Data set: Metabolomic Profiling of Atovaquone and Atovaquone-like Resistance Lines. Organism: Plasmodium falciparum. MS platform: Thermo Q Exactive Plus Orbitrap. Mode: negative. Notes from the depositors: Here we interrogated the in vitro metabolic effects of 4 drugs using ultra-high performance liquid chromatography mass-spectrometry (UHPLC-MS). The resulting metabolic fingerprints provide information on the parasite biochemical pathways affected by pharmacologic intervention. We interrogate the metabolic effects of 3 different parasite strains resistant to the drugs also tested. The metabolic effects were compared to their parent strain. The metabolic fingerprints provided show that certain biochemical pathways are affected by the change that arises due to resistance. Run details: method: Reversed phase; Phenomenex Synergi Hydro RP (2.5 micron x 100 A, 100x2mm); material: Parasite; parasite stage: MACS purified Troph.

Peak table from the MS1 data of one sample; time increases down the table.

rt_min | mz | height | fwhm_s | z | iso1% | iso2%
7.56 | 138.890 | 1.6e5 | 8 | - | - | -
7.56 | 118.969 | 1.5e5 | 4 | - | - | -
7.56 | 340.995 | 1.4e5 | 4 | - | - | -
7.56 | 218.107 | 1.1e5 | 6 | - | - | -
7.57 | 201.802 | 6.4e5 | 4 | - | - | -
7.57 | 152.872 | 5.3e5 | 4 | - | - | -
7.57 | 156.925 | 4.3e5 | 8 | - | - | -
7.57 | 154.869 | 4.2e5 | 4 | - | - | -
7.57 | 294.999 | 3.4e5 | 6 | - | - | -
7.57 | 264.988 | 3.1e5 | 5 | - | - | -
7.57 | 399.948 | 2.8e5 | 7 | 1 | 19 | 78
7.57 | 193.816 | 2.7e5 | 4 | - | - | -
7.57 | 216.093 | 2.6e5 | 14 | - | - | -
7.57 | 192.959 | 2.6e5 | 5 | - | - | -
7.57 | 160.842 | 1.9e5 | 5 | - | - | -
7.57 | 190.905 | 1.5e5 | 8 | - | - | -
7.57 | 489.041 | 1.3e5 | 5 | - | - | -
7.57 | 296.996 | 1.2e5 | 6 | - | - | -
7.57 | 266.985 | 1.1e5 | 4 | - | - | -
7.58 | 235.800 | 7.2e5 | 6 | - | - | -
7.58 | 236.804 | 7.2e5 | 6 | - | - | -
7.58 | 326.065 | 7.0e5 | 5 | 1 | 12 | 33
7.58 | 272.089 | 6.0e5 | 5 | 1 | 10 | -
7.58 | 238.796 | 5.9e5 | 6 | - | - | -
7.58 | 235.797 | 3.6e5 | 6 | - | - | -
7.58 | 237.797 | 2.6e5 | 5 | - | - | -
7.58 | 240.798 | 2.3e5 | 6 | - | - | -
7.58 | 290.088 | 2.3e5 | 5 | - | - | -
7.58 | 252.844 | 1.6e5 | 4 | - | - | -
7.58 | 316.981 | 1.5e5 | 6 | - | - | -
7.58 | 162.839 | 1.5e5 | 8 | - | - | -
7.58 | 173.057 | 1.1e5 | 8 | - | - | -
7.58 | 179.857 | 1.1e5 | 8 | - | - | -
7.58 | 286.970 | 1.1e5 | 5 | - | - | -
7.58 | 249.845 | 1.0e5 | 4 | - | - | -
7.58 | 250.844 | 9.6e4 | 4 | - | - | -
7.58 | 246.846 | 9.2e4 | 4 | - | - | -
7.59 | 177.860 | 3.9e5 | 7 | - | - | -
7.59 | 182.861 | 2.2e5 | 8 | - | - | -
7.59 | 176.859 | 1.8e5 | 7 | - | - | -
7.59 | 182.856 | 1.7e5 | 8 | - | - | -
7.59 | 208.867 | 1.4e5 | 26 | - | - | -
7.59 | 192.902 | 1.0e5 | 6 | - | - | -
7.60 | 179.860 | 2.3e5 | 8 | - | - | -
7.60 | 206.870 | 2.1e5 | 25 | - | - | -
7.61 | 180.859 | 5.2e5 | 8 | - | - | -
7.61 | 178.859 | 3.7e5 | 7 | - | - | -
7.61 | 325.115 | 9.3e4 | 7 | - | - | -
7.62 | 174.861 | 3.4e5 | 8 | - | - | -
7.63 | 180.856 | 1.2e5 | 8 | - | - | -
7.64 | 177.040 | 6.3e5 | 12 | 1 | 7 | -
7.65 | 146.032 | 2.9e5 | 7 | - | - | -
7.65 | 366.960 | 2.0e5 | 7 | - | - | -
7.66 | 270.931 | 1.1e5 | 8 | - | - | -
7.67 | 155.011 | 2.3e5 | 9 | - | - | -
7.67 | 290.965 | 2.0e5 | 8 | - | - | -
7.67 | 440.997 | 9.2e4 | 6 | - | - | -
7.68 | 228.965 | 5.3e5 | 5 | - | - | -
7.68 | 230.962 | 1.9e5 | 8 | - | - | -
7.69 | 319.043 | 4.0e5 | 9 | 1 | 13 | -
7.69 | 198.017 | 1.4e5 | 5 | - | - | -
7.71 | 182.022 | 1.9e5 | 5 | - | - | -
7.71 | 89.015 | 1.5e5 | 2 | - | - | -
7.72 | 228.965 | 4.2e5 | 4 | 1 | 4 | -
7.72 | 116.035 | 3.6e5 | 5 | 1 | 6 | -
7.72 | 89.016 | 1.9e5 | 2 | - | - | -
7.72 | 148.864 | 1.6e5 | 10 | - | - | -
7.73 | 250.880 | 1.6e5 | 7 | - | - | -
7.73 | 162.842 | 1.4e5 | 12 | - | - | -
7.74 | 127.017 | 2.1e5 | 20 | - | - | -
7.75 | 401.026 | 9.4e4 | 12 | - | - | -
7.76 | 146.032 | 3.8e5 | 14 | - | - | -
7.76 | 187.042 | 1.5e5 | 5 | - | - | -
7.76 | 96.922 | 1.2e5 | 26 | - | - | -
7.76 | 197.022 | 1.0e5 | 5 | - | - | -
7.77 | 260.088 | 5.1e5 | 5 | 1 | 11 | -
7.78 | 89.016 | 2.9e5 | 2 | - | - | -
7.78 | 89.029 | 2.4e5 | 4 | - | - | -
7.78 | 89.033 | 2.3e5 | 2 | - | - | -
7.78 | 89.009 | 1.3e5 | 5 | - | - | -
7.78 | 89.040 | 1.2e5 | 4 | - | - | -
7.79 | 203.098 | 4.7e5 | 24 | - | - | -
7.79 | 148.864 | 2.2e5 | 6 | - | - | -
7.79 | 261.158 | 2.1e5 | 15 | - | - | -
7.79 | 290.088 | 1.9e5 | 8 | - | - | -
7.79 | 89.031 | 1.8e5 | 5 | - | - | -
7.79 | 164.839 | 1.5e5 | 26 | - | - | -
7.79 | 146.867 | 6.8e5 | 16 | - | - | -
7.79 | 162.842 | 1.8e5 | 14 | - | - | -
7.79 | 89.009 | 1.0e5 | 4 | - | - | -
7.79 | 89.039 | 9.2e4 | 4 | - | - | -
7.80 | 89.033 | 2.8e5 | 7 | - | - | -
7.82 | 144.035 | 5.6e5 | 19 | - | - | -
7.82 | 439.096 | 3.9e5 | 5 | 1 | 14 | 8
7.82 | 366.161 | 1.4e5 | 19 | - | - | -
7.82 | 89.034 | 9.3e4 | 11 | - | - | -
7.83 | 269.054 | 5.0e5 | 6 | 1 | 9 | 36
7.83 | 229.083 | 3.8e5 | 19 | 1 | 12 | -
7.84 | 201.101 | 6.8e5 | 24 | - | - | -
7.84 | 255.098 | 3.1e5 | 20 | - | - | -
7.84 | 362.167 | 1.9e5 | 19 | - | - | -
7.85 | 239.044 | 5.8e5 | 6 | 1 | 9 | 37
7.85 | 253.101 | 3.1e5 | 19 | - | - | -
7.85 | 113.036 | 2.8e5 | 5 | - | - | -
7.85 | 364.164 | 2.5e5 | 20 | - | - | -
7.86 | 119.035 | 5.1e5 | 9 | - | - | -
7.86 | 122.976 | 4.4e5 | 14 | - | - | -
7.86 | 173.057 | 3.1e5 | 6 | - | - | -
7.86 | 228.804 | 3.0e5 | 5 | - | - | -
7.86 | 420.227 | 2.5e5 | 22 | - | - | -
7.86 | 418.230 | 2.2e5 | 22 | 1 | 17 | -
7.86 | 176.936 | 2.1e5 | 19 | - | - | -
7.86 | 242.078 | 1.1e5 | 5 | - | - | -
7.87 | 290.099 | 1.6e5 | 7 | - | - | -
7.87 | 422.224 | 1.3e5 | 22 | - | - | -
7.88 | 326.076 | 1.1e5 | 7 | - | - | -
7.89 | 178.859 | 1.1e5 | 6 | - | - | -
7.89 | 89.016 | 1.1e5 | 5 | - | - | -
7.90 | 252.877 | 1.9e5 | 6 | - | - | -
7.90 | 116.035 | 1.5e5 | 8 | - | - | -
7.90 | 190.905 | 1.3e5 | 8 | - | - | -
7.90 | 149.045 | 1.3e5 | 6 | - | - | -
7.91 | 249.881 | 6.0e5 | 7 | - | - | -
7.91 | 250.880 | 5.9e5 | 5 | - | - | -
7.91 | 246.882 | 5.0e5 | 6 | - | - | -
7.91 | 137.892 | 4.0e5 | 12 | - | - | -
7.91 | 248.880 | 3.8e5 | 5 | - | - | -
7.91 | 254.883 | 3.4e5 | 6 | - | - | -
7.91 | 251.881 | 3.3e5 | 7 | - | - | -
7.91 | 254.878 | 2.8e5 | 5 | - | - | -
7.91 | 326.989 | 2.3e5 | 14 | - | - | -
7.91 | 318.996 | 2.2e5 | 5 | - | - | -
7.91 | 274.104 | 2.0e5 | 6 | 1 | 13 | -
7.91 | 251.878 | 1.8e5 | 6 | - | - | -
7.91 | 258.993 | 1.4e5 | 5 | - | - | -
7.91 | 212.887 | 1.4e5 | 8 | - | - | -
7.91 | 94.981 | 1.4e5 | 9 | - | - | -
7.91 | 253.878 | 1.2e5 | 5 | - | - | -
7.91 | 256.880 | 1.1e5 | 5 | - | - | -
7.91 | 170.911 | 9.7e4 | 15 | - | - | -
7.92 | 132.900 | 4.7e5 | 15 | - | - | -
7.92 | 256.996 | 4.5e5 | 5 | - | - | -
7.92 | 156.925 | 3.6e5 | 39 | - | - | -
7.92 | 429.057 | 2.9e5 | 4 | 1 | 11 | -
7.92 | 286.970 | 1.5e5 | 10 | - | - | -
7.93 | 298.963 | 4.6e5 | 5 | 1 | 8 | -
7.93 | 136.026 | 1.5e5 | 11 | - | - | -
7.93 | 401.945 | 1.3e5 | 11 | 1 | 24 | -
7.94 | 137.023 | 6.4e5 | 9 | - | - | -
7.94 | 216.093 | 3.5e5 | 24 | - | - | -
7.94 | 399.948 | 2.1e5 | 11 | - | - | -
7.95 | 300.049 | 2.1e5 | 11 | - | - | -
7.95 | 227.030 | 1.6e5 | 6 | - | - | -
7.95 | 196.895 | 1.5e5 | 19 | - | - | -
7.95 | 187.042 | 1.0e5 | 5 | - | - | -
7.96 | 180.007 | 1.9e5 | 5 | - | - | -
7.96 | 168.914 | 1.3e5 | 15 | - | - | -
7.97 | 114.024 | 1.3e5 | 11 | - | - | -
7.97 | 181.030 | 9.1e4 | 9 | - | - | -
7.98 | 115.021 | 5.9e5 | 11 | - | - | -
7.98 | 135.027 | 5.9e5 | 11 | - | - | -
7.98 | 189.057 | 2.4e5 | 7 | - | - | -
7.98 | 129.032 | 2.2e5 | 6 | - | - | -
7.98 | 134.031 | 1.4e5 | 8 | - | - | -
7.98 | 156.991 | 1.3e5 | 5 | - | - | -
7.98 | 240.049 | 1.1e5 | 3 | - | - | -
7.98 | 157.012 | 1.0e5 | 5 | - | - | -
7.99 | 257.078 | 7.1e5 | 4 | 1 | 10 | -
7.99 | 218.067 | 1.9e5 | 6 | - | - | -
7.99 | 247.994 | 1.4e5 | 6 | - | - | -
7.99 | 194.956 | 1.4e5 | 28 | - | - | -
7.99 | 286.024 | 1.1e5 | 7 | - | - | -
7.99 | 133.031 | 1.0e5 | 18 | - | - | -
7.99 | 279.060 | 9.6e4 | 4 | - | - | -
8.00 | 227.961 | 1.3e5 | 6 | - | - | -
8.01 | 210.038 | 6.4e5 | 7 | 1 | 7 | -
8.01 | 289.033 | 4.6e5 | 16 | 1 | 8 | -
8.01 | 218.090 | 2.4e5 | 25 | - | - | -
8.01 | 240.049 | 1.4e5 | 5 | - | - | -
8.02 | 240.028 | 3.5e5 | 5 | - | - | -
8.02 | 281.978 | 2.0e5 | 9 | - | - | -
8.03 | 287.052 | 4.3e5 | 6 | 1 | 11 | -
8.03 | 128.020 | 1.4e5 | 5 | - | - | -
8.03 | 241.960 | 1.3e5 | 8 | - | - | -
8.03 | 148.959 | 9.5e4 | 7 | - | - | -
8.04 | 246.978 | 6.2e5 | 7 | 1 | 6 | 29
8.04 | 192.958 | 4.5e5 | 29 | - | - | -
8.04 | 153.869 | 3.1e5 | 24 | - | - | -
8.04 | 146.962 | 2.9e5 | 7 | - | - | -
8.04 | 133.014 | 1.8e5 | 32 | - | - | -
8.04 | 519.042 | 1.2e5 | 6 | - | - | -
8.04 | 88.988 | 1.0e5 | 17 | - | - | -
8.05 | 119.035 | 5.3e5 | 52 | - | - | -
8.05 | 168.944 | 2.3e5 | 7 | - | - | -
8.05 | 192.988 | 2.2e5 | 7 | - | - | -
8.05 | 198.054 | 1.9e5 | 32 | - | - | -
8.05 | 208.962 | 1.7e5 | 7 | - | - | -
8.05 | 205.983 | 1.7e5 | 10 | - | - | -
8.05 | 201.038 | 1.6e5 | 21 | - | - | -
8.05 | 139.038 | 1.5e5 | 23 | - | - | -
8.05 | 669.074 | 1.5e5 | 6 | 1 | 26 | -
8.06 | 370.010 | 4.8e5 | 7 | 1 | 11 | 29
8.06 | 290.044 | 4.3e5 | 7 | 1 | 10 | -
8.06 | 432.010 | 3.1e5 | 8 | 1 | 14 | -
8.06 | 187.001 | 2.9e5 | 20 | - | - | -
8.06 | 201.017 | 2.2e5 | 42 | - | - | -
8.06 | 210.090 | 1.5e5 | 25 | - | - | -
8.06 | 391.992 | 1.2e5 | 8 | - | - | -
8.08 | 286.152 | 2.1e5 | 27 | - | - | -
8.08 | 345.276 | 1.8e5 | 28 | - | - | -
8.09 | 239.059 | 4.3e5 | 7 | 1 | 9 | 27
8.09 | 322.045 | 3.2e5 | 8 | 1 | 8 | -
8.09 | 149.045 | 1.7e5 | 31 | - | - | -
8.09 | 139.017 | 1.3e5 | 23 | - | - | -
8.10 | 285.086 | 2.2e5 | 7 | - | - | -
8.10 | 261.041 | 1.3e5 | 5 | - | - | -
8.10 | 265.169 | 1.1e5 | 28 | - | - | -
8.10 | 147.030 | 1.1e5 | 8 | - | - | -
8.10 | 165.035 | 1.0e5 | 24 | - | - | -
8.11 | 85.008 | 1.8e5 | 26 | - | - | -
8.11 | 301.059 | 1.2e5 | 7 | - | - | -
8.13 | 148.980 | 2.2e5 | 28 | - | - | -
8.14 | 146.983 | 7.0e5 | 27 | - | - | -
8.14 | 211.074 | 4.9e5 | 27 | - | - | -
8.14 | 119.032 | 1.6e5 | 25 | - | - | -
8.14 | 155.011 | 1.6e5 | 25 | - | - | -
8.14 | 188.963 | 1.3e5 | 25 | - | - | -
8.14 | 154.015 | 1.3e5 | 24 | - | - | -
8.14 | 111.004 | 1.1e5 | 28 | - | - | -
8.14 | 129.015 | 1.1e5 | 22 | - | - | -
8.14 | 163.890 | 1.0e5 | 27 | - | - | -
8.14 | 203.068 | 1.0e5 | 6 | - | - | -
8.14 | 131.010 | 9.1e4 | 27 | - | - | -
8.15 | 267.066 | 4.3e5 | 14 | 1 | 8 | -
8.15 | 186.966 | 3.8e5 | 27 | - | - | -
8.15 | 157.012 | 2.3e5 | 22 | - | - | -
8.15 | 213.071 | 1.7e5 | 25 | - | - | -
8.15 | 271.037 | 1.2e5 | 6 | - | - | -
8.15 | 208.075 | 1.1e5 | 28 | - | - | -
8.15 | 272.155 | 1.1e5 | 25 | - | - | -
8.15 | 248.142 | 1.0e5 | 28 | - | - | -
8.16 | 284.155 | 3.0e5 | 27 | - | - | -
8.16 | 195.043 | 1.4e5 | 26 | - | - | -
8.16 | 264.137 | 1.1e5 | 29 | - | - | -
8.18 | 204.124 | 1.3e5 | 8 | - | - | -
8.19 | 247.013 | 1.3e5 | 31 | - | - | -
8.19 | 198.976 | 1.1e5 | 18 | - | - | -
8.19 | 166.891 | 1.0e5 | 27 | - | - | -
8.20 | 159.103 | 5.9e5 | 53 | - | - | -
8.20 | 160.999 | 5.7e5 | 19 | 1 | 5 | -
8.20 | 149.043 | 2.2e5 | 23 | - | - | -
8.20 | 254.959 | 2.1e5 | 21 | - | - | -
8.20 | 215.054 | 1.7e5 | 22 | - | - | -
8.20 | 158.890 | 1.5e5 | 28 | - | - | -
8.20 | 151.038 | 1.4e5 | 23 | - | - | -
8.20 | 153.015 | 1.3e5 | 25 | - | - | -
8.20 | 208.983 | 1.3e5 | 22 | - | - | -
8.20 | 118.927 | 1.2e5 | 25 | - | - | -
8.20 | 210.931 | 1.0e5 | 30 | - | - | -
8.20 | 160.889 | 9.7e4 | 28 | - | - | -
8.20 | 174.947 | 9.6e4 | 18 | - | - | -
8.20 | 140.977 | 9.5e4 | 24 | - | - | -
8.20 | 164.927 | 9.2e4 | 24 | - | - | -
8.21 | 118.969 | 4.0e5 | 28 | - | - | -
8.21 | 164.889 | 2.5e5 | 28 | - | - | -
8.21 | 284.990 | 1.3e5 | 17 | - | - | -
8.21 | 102.957 | 1.2e5 | 20 | - | - | -
8.25 | 305.023 | 1.8e5 | 16 | - | - | -
8.25 | 253.031 | 1.3e5 | 19 | - | - | -
8.27 | 299.006 | 5.8e5 | 18 | - | - | -
8.27 | 114.896 | 4.3e5 | 5 | - | - | -
8.27 | 116.894 | 3.9e5 | 7 | - | - | -
8.27 | 178.844 | 3.2e5 | 6 | - | - | -
8.27 | 180.842 | 3.0e5 | 6 | - | - | -
8.27 | 118.891 | 1.6e5 | 5 | - | - | -
8.28 | 162.888 | 1.8e5 | 28 | - | - | -
8.28 | 161.889 | 1.6e5 | 29 | - | - | -
8.28 | 162.920 | 1.0e5 | 5 | - | - | -
8.28 | 160.922 | 1.0e5 | 6 | - | - | -
8.28 | 176.896 | 9.7e4 | 6 | - | - | -
8.29 | 260.976 | 1.7e5 | 16 | - | - | -
8.31 | 265.050 | 2.9e5 | 5 | - | - | -
8.31 | 329.018 | 2.3e5 | 5 | - | - | -
8.31 | 327.020 | 1.8e5 | 5 | - | - | -
8.31 | 109.008 | 1.2e5 | 26 | - | - | -
8.31 | 220.996 | 1.0e5 | 22 | - | - | -
8.32 | 202.987 | 5.7e5 | 20 | - | - | -
8.32 | 209.004 | 2.8e5 | 17 | - | - | -
8.32 | 162.996 | 2.0e5 | 18 | - | - | -
8.32 | 164.957 | 2.0e5 | 18 | - | - | -
8.32 | 267.046 | 1.3e5 | 14 | - | - | -
8.32 | 143.991 | 1.3e5 | 13 | - | - | -
8.33 | 283.070 | 3.4e5 | 6 | 1 | 10 | 30
8.33 | 329.097 | 9.5e4 | 5 | - | - | -
8.33 | 125.023 | 9.4e4 | 22 | - | - | -
8.33 | 303.049 | 9.2e4 | 13 | - | - | -
8.34 | 122.033 | 1.2e5 | 29 | - | - | -
8.36 | 229.012 | 6.7e5 | 12 | 1 | 6 | -
8.36 | 251.071 | 3.7e5 | 5 | 1 | 9 | -
8.36 | 322.045 | 2.2e5 | 8 | 1 | 9 | -
8.37 | 162.931 | 1.6e5 | 24 | - | - | -
8.38 | 426.035 | 2.5e5 | 15 | - | - | -
8.38 | 364.035 | 2.4e5 | 13 | - | - | -
8.40 | 306.129 | 1.6e5 | 6 | - | - | -
8.42 | 342.053 | 1.6e5 | 9 | - | - | -
8.42 | 711.137 | 1.5e5 | 9 | 1 | 24 | -
8.42 | 636.146 | 1.5e5 | 10 | - | - | -
8.42 | 651.107 | 1.3e5 | 9 | - | - | -
8.43 | 406.002 | 5.3e5 | 8 | - | - | -
8.43 | 272.089 | 3.3e5 | 8 | 1 | 14 | -
8.45 | 307.075 | 7.1e5 | 8 | - | - | -
8.46 | 309.083 | 1.0e5 | 8 | - | - | -
8.47 | 635.142 | 7.2e5 | 9 | - | - | -
8.47 | 253.060 | 2.6e5 | 8 | 1 | 13 | 36
8.48 | 404.045 | 3.3e5 | 14 | - | - | -
8.48 | 215.033 | 2.3e5 | 11 | - | - | -
8.48 | 187.072 | 1.4e5 | 7 | - | - | -
8.48 | 235.119 | 1.1e5 | 41 | - | - | -
8.49 | 136.892 | 3.8e5 | 32 | - | - | -
8.49 | 171.103 | 1.3e5 | 48 | - | - | -
8.49 | 175.097 | 9.9e4 | 47 | - | - | -
8.53 | 410.062 | 1.3e5 | 15 | - | - | -
8.54 | 145.087 | 2.0e5 | 53 | - | - | -
8.57 | 149.043 | 1.8e5 | 17 | - | - | -
8.57 | 85.029 | 1.6e5 | 14 | - | - | -
8.57 | 200.098 | 1.1e5 | 14 | - | - | -
8.57 | 288.120 | 9.2e4 | 6 | - | - | -
8.58 | 284.155 | 1.0e5 | 16 | - | - | -
8.60 | 261.029 | 1.9e5 | 16 | - | - | -
8.60 | 92.928 | 1.7e5 | 15 | - | - | -
8.60 | 198.054 | 1.3e5 | 17 | - | - | -
8.61 | 154.928 | 4.6e5 | 17 | - | - | -
8.61 | 204.124 | 3.5e5 | 32 | - | - | -
8.61 | 146.983 | 2.5e5 | 17 | - | - | -
8.61 | 164.957 | 1.7e5 | 18 | - | - | -
8.61 | 156.925 | 1.5e5 | 17 | - | - | -
8.61 | 119.032 | 1.2e5 | 17 | - | - | -
8.61 | 94.925 | 1.1e5 | 14 | - | - | -
8.62 | 160.999 | 5.1e5 | 17 | - | - | -
8.62 | 94.981 | 9.8e4 | 17 | - | - | -
8.63 | 157.012 | 1.6e5 | 18 | - | - | -
8.63 | 102.957 | 1.0e5 | 14 | - | - | -
8.63 | 198.976 | 9.3e4 | 14 | - | - | -
8.64 | 209.004 | 3.4e5 | 16 | - | - | -
8.64 | 260.976 | 2.0e5 | 15 | - | - | -
8.64 | 229.069 | 1.5e5 | 17 | - | - | -
8.64 | 237.091 | 1.5e5 | 20 | - | - | -
8.64 | 253.031 | 1.4e5 | 14 | - | - | -
8.64 | 247.013 | 1.1e5 | 17 | - | - | -
8.65 | 192.958 | 2.5e5 | 16 | - | - | -
8.65 | 222.999 | 1.7e5 | 18 | - | - | -
8.66 | 118.969 | 2.8e5 | 16 | - | - | -
8.66 | 162.996 | 1.7e5 | 16 | - | - | -
8.67 | 160.935 | 4.5e5 | 19 | - | - | -
8.67 | 216.928 | 1.1e5 | 17 | - | - | -
8.68 | 219.087 | 1.4e5 | 38 | - | - | -
8.69 | 305.023 | 2.6e5 | 15 | - | - | -
8.69 | 112.986 | 2.6e5 | 55 | - | - | -
8.69 | 113.022 | 1.6e5 | 16 | - | - | -
8.69 | 145.051 | 1.3e5 | 34 | - | - | -
8.69 | 186.046 | 1.1e5 | 16 | - | - | -
8.70 | 267.046 | 2.0e5 | 15 | - | - | -
8.70 | 174.947 | 9.6e4 | 16 | - | - | -
8.72 | 146.966 | 2.2e5 | 2 | - | - | -
8.72 | 181.009 | 1.8e5 | 15 | - | - | -
8.72 | 99.006 | 1.4e5 | 14 | - | - | -
8.73 | 250.994 | 1.7e5 | 10 | - | - | -
8.73 | 161.045 | 1.0e5 | 9 | - | - | -
8.75 | 267.066 | 2.2e5 | 10 | - | - | -
8.77 | 119.947 | 5.0e5 | 14 | - | - | -
8.77 | 174.002 | 3.2e5 | 12 | - | - | -
8.77 | 121.944 | 1.4e5 | 14 | - | - | -
8.79 | 97.965 | 2.8e5 | 12 | - | - | -
8.80 | 129.976 | 2.1e5 | 12 | - | - | -
8.80 | 99.962 | 9.4e4 | 12 | - | - | -
8.81 | 181.947 | 3.9e5 | 13 | - | - | -
8.81 | 301.981 | 1.4e5 | 11 | - | - | -
8.81 | 231.986 | 1.1e5 | 7 | - | - | -
8.82 | 162.914 | 2.8e5 | 9 | 1 | 10 | -
8.82 | 254.136 | 1.9e5 | 6 | - | - | -
8.82 | 245.895 | 1.4e5 | 7 | - | - | -
8.82 | 159.919 | 1.3e5 | 9 | - | - | -
8.82 | 231.943 | 1.1e5 | 6 | - | - | -
8.83 | 243.899 | 3.9e5 | 7 | - | - | -
8.83 | 326.193 | 2.5e5 | 9 | 1 | 15 | -
8.83 | 222.952 | 2.2e5 | 7 | - | - | -
8.83 | 225.927 | 1.8e5 | 6 | - | - | -
8.84 | 159.965 | 4.6e5 | 9 | - | - | -
8.84 | 371.121 | 3.0e5 | 6 | 1 | 13 | -
8.84 | 237.950 | 1.9e5 | 9 | - | - | -
8.84 | 253.968 | 1.3e5 | 10 | - | - | -
8.88 | 273.038 | 5.4e5 | 15 | 1 | 8 | -
8.88 | 225.994 | 2.2e5 | 12 | - | - | -
8.91 | 152.064 | 1.0e5 | 65 | - | - | -
8.93 | 215.029 | 1.4e5 | 6 | - | - | -
8.94 | 181.027 | 4.3e5 | 7 | - | - | -
8.95 | 204.124 | 3.4e5 | 5 | - | - | -
8.95 | 188.010 | 9.2e4 | 7 | - | - | -
8.96 | 88.040 | 4.2e5 | 7 | - | - | -
8.96 | 212.054 | 3.7e5 | 7 | 1 | 8 | -
